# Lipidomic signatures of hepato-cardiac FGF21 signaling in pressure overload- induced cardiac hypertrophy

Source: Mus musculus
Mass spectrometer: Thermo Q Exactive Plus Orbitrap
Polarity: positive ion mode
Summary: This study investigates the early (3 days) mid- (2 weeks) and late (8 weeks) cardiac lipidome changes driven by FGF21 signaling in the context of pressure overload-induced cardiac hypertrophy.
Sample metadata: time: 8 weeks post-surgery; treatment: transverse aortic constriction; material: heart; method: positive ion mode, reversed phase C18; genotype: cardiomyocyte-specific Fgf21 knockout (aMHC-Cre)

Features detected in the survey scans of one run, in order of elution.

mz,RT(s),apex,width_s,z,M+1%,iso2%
307.2493,550,4.8e5,19,-,-,-
155.1545,550,4.7e5,17,-,-,-
178.0865,550,4.1e5,19,-,-,-
162.1121,552,5.6e5,45,-,-,-
180.1021,554,6.8e5,61,-,-,-
245.1942,554,4.4e5,30,-,-,-
603.5356,556,1.4e6,10,-,-,-
790.6120,556,7.7e5,8,-,-,-
983.8766,556,6.6e5,21,1,64,-
1098.9769,556,5.9e5,12,-,-,-
770.5727,558,1.1e6,15,1,55,-
508.2831,560,1.2e6,10,-,-,-
526.2938,562,9.6e5,10,-,-,-
252.1820,562,6.3e5,34,-,-,-
218.1543,564,4.9e5,34,-,-,-
202.1804,564,4.7e5,21,-,-,-
236.1868,566,8.3e5,95,-,-,-
800.7248,566,4.9e5,17,-,-,-
770.6082,568,6.1e5,11,-,-,-
155.1546,568,6.0e5,223,-,-,-
290.1864,568,5.4e5,110,-,-,-
921.6709,569,6.3e5,9,-,-,-
293.2447,569,5.1e5,15,-,-,-
801.6211,569,4.6e5,11,-,-,-
186.1280,569,4.3e5,19,-,-,-
171.1130,573,4.8e5,13,-,-,-
304.2384,575,4.8e5,36,-,-,-
279.1816,575,4.4e5,13,-,-,-
243.1858,577,4.6e5,41,-,-,-
178.1077,579,5.1e5,43,-,-,-
850.6336,581,9.3e5,13,-,-,-
152.1265,581,3.9e5,9,-,-,-
676.5286,583,5.2e5,7,-,-,-
213.1236,583,4.8e5,64,-,-,-
212.1477,583,4.7e5,36,-,-,-
245.1942,583,4.3e5,26,-,-,-
340.3939,583,4.2e5,27,-,-,-
183.1574,583,4.2e5,30,-,-,-
294.1813,585,5.1e5,25,-,-,-
295.2605,585,4.6e5,15,-,-,-
202.1189,585,4.5e5,22,-,-,-
285.1810,585,4.2e5,25,-,-,-
307.2017,585,4.1e5,13,-,-,-
754.5762,586,6.7e5,8,-,-,-
262.1551,586,4.7e5,36,-,-,-
265.2102,588,5.1e5,45,-,-,-
557.3994,588,5.0e5,22,-,-,-
285.2366,588,4.9e5,64,-,-,-
802.5767,590,4.1e5,8,-,-,-
796.6231,592,1.4e6,19,1,48,-
268.2384,592,4.6e5,10,-,-,-
193.0975,592,3.9e5,11,-,-,-
909.6713,594,1.3e6,11,1,61,-
816.5531,594,1.3e6,11,1,45,-
293.2448,594,6.0e5,19,-,-,-
283.2017,594,4.0e5,34,-,-,-
223.1556,598,4.3e5,32,-,-,-
822.6386,600,6.4e5,9,-,-,-
162.1123,600,5.9e5,47,-,-,-
186.1280,600,4.4e5,49,-,-,-
159.1130,600,4.4e5,19,-,-,-
190.1594,601,6.1e5,111,-,-,-
262.1997,601,4.9e5,87,-,-,-
880.6218,601,4.7e5,19,-,-,-
331.2494,605,4.8e5,23,-,-,-
230.1865,605,4.5e5,70,-,-,-
269.1762,607,5.7e5,113,-,-,-
320.2810,607,4.8e5,43,-,-,-
319.2494,607,4.6e5,49,-,-,-
254.1500,607,4.4e5,12,-,-,-
728.5604,609,4.8e5,9,-,-,-
162.1126,611,7.8e5,30,-,-,-
241.1660,611,4.9e5,42,-,-,-
279.1816,611,4.3e5,28,-,-,-
893.6763,613,7.1e5,11,-,-,-
790.5758,613,7.0e5,11,-,-,-
800.5580,613,6.4e5,13,-,-,-
317.2337,613,5.4e5,60,-,-,-
321.2538,613,4.6e5,79,-,-,-
705.5201,613,4.6e5,47,-,-,-
265.1660,613,4.1e5,15,-,-,-
617.4676,615,4.9e5,22,-,-,-
239.1584,615,4.6e5,58,-,-,-
269.1972,617,6.0e5,297,-,-,-
185.2014,617,5.8e5,218,-,-,-
304.2384,617,4.9e5,24,-,-,-
307.2017,617,4.3e5,36,-,-,-
283.2017,618,5.7e5,19,-,-,-
161.1156,618,5.6e5,219,-,-,-
760.5875,618,5.3e5,19,-,-,-
180.1134,618,5.2e5,58,-,-,-
224.1870,618,4.9e5,51,-,-,-
268.2383,618,4.5e5,24,-,-,-
285.1810,620,4.8e5,21,-,-,-
218.1543,620,4.2e5,38,-,-,-
784.5842,624,9.4e5,11,-,-,-
212.1477,626,4.8e5,15,-,-,-
170.1371,626,4.3e5,10,-,-,-
236.1868,628,8.2e5,49,-,-,-
236.1950,628,3.9e5,13,-,-,-
843.6597,635,9.5e5,11,-,-,-
283.2380,635,3.9e5,17,-,-,-
758.5710,637,8.3e5,11,-,-,-
238.1075,637,5.1e5,182,-,-,-
178.0865,639,4.4e5,25,-,-,-
573.4412,639,4.0e5,26,-,-,-
162.1116,641,5.4e5,25,-,-,-
661.4936,641,4.7e5,55,-,-,-
197.1845,641,3.7e5,8,-,-,-
807.6360,643,5.6e5,8,-,-,-
340.3939,643,5.1e5,41,-,-,-
159.1211,643,4.2e5,30,-,-,-
188.1648,643,4.0e5,17,-,-,-
285.3345,647,5.6e5,205,-,-,-
880.6221,651,5.0e5,53,-,-,-
213.1236,651,4.7e5,41,-,-,-
285.1810,652,4.4e5,28,-,-,-
268.2383,654,4.4e5,13,-,-,-
187.1233,656,5.1e5,143,-,-,-
283.2381,656,4.4e5,19,-,-,-
256.1909,656,4.3e5,15,-,-,-
610.5417,662,1.0e6,8,-,-,-
730.5762,664,9.8e5,13,-,-,-
864.6497,664,5.5e5,11,-,-,-
317.2337,664,5.2e5,30,-,-,-
279.1817,664,4.0e5,38,-,-,-
173.1077,666,5.6e5,219,-,-,-
157.0974,666,4.3e5,21,-,-,-
162.1122,667,6.5e5,47,-,-,-
159.1130,667,4.7e5,124,-,-,-
202.1804,667,4.5e5,41,-,-,-
237.1236,669,5.2e5,115,-,-,-
304.2021,669,4.2e5,66,-,-,-
162.1029,669,4.2e5,37,-,-,-
241.1660,671,4.7e5,21,-,-,-
152.1266,673,4.9e5,135,-,-,-
340.3940,673,4.1e5,28,-,-,-
268.2383,675,5.8e5,108,-,-,-
293.1860,675,5.1e5,187,-,-,-
705.5200,675,3.9e5,13,-,-,-
636.5573,679,1.2e6,11,-,-,-
224.1870,679,5.0e5,118,-,-,-
308.1969,679,4.7e5,17,-,-,-
267.2293,679,3.9e5,21,-,-,-
761.6550,681,7.0e5,13,-,-,-
754.5760,681,5.7e5,9,-,-,-
163.0869,681,4.7e5,26,-,-,-
331.2494,682,4.9e5,58,-,-,-
242.1500,682,4.6e5,41,-,-,-
275.1867,684,5.5e5,199,-,-,-
238.1995,684,4.0e5,17,-,-,-
861.6710,686,6.8e5,13,-,-,-
768.5530,686,6.8e5,15,-,-,-
319.2607,686,4.6e5,9,-,-,-
307.2017,686,4.6e5,11,-,-,-
228.1346,686,3.9e5,11,-,-,-
178.1077,688,5.4e5,139,-,-,-
262.2028,688,4.3e5,24,-,-,-
321.2538,688,4.2e5,43,-,-,-
228.1498,692,4.5e5,39,-,-,-
209.2015,692,4.2e5,19,-,-,-
310.2126,692,3.9e5,17,-,-,-
162.1119,694,6.5e5,73,-,-,-
231.1606,694,3.8e5,19,-,-,-
543.3838,696,4.5e5,28,-,-,-
265.2102,697,5.1e5,75,-,-,-
202.1804,697,4.4e5,15,-,-,-
280.2383,697,4.1e5,13,-,-,-
259.1654,697,4.0e5,9,-,-,-
285.1810,699,4.4e5,34,-,-,-
279.1816,699,4.2e5,34,-,-,-
796.5865,701,6.1e5,9,-,-,-
187.1079,701,4.4e5,32,-,-,-
265.1660,703,4.4e5,15,-,-,-
795.6367,707,6.8e5,13,-,-,-
320.2810,707,5.0e5,86,-,-,-
157.0973,707,4.1e5,32,-,-,-
772.5866,709,1.0e6,15,1,51,-
831.6965,709,7.2e5,11,-,-,-
184.0737,709,7.1e5,15,-,-,-
198.1968,709,4.4e5,21,-,-,-
193.1451,710,6.0e5,221,-,-,-
617.4676,710,4.2e5,41,-,-,-
162.1029,712,4.0e5,8,-,-,-
255.1816,714,5.8e5,225,-,-,-
171.1131,714,4.8e5,95,-,-,-
228.1345,714,4.2e5,17,-,-,-
278.2419,714,3.8e5,35,-,-,-
236.2122,716,4.5e5,90,-,-,-
201.1389,718,6.6e5,228,-,-,-
209.1762,720,5.8e5,223,-,-,-
283.2381,721,4.4e5,67,-,-,-
252.1821,723,5.0e5,163,-,-,-
880.6219,723,4.8e5,19,-,-,-
181.1450,723,4.6e5,73,-,-,-
331.2493,723,4.5e5,28,-,-,-
259.1654,723,4.4e5,17,-,-,-
264.1821,723,4.1e5,19,-,-,-
238.2026,725,9.5e5,236,-,-,-
162.1122,725,6.4e5,95,-,-,-
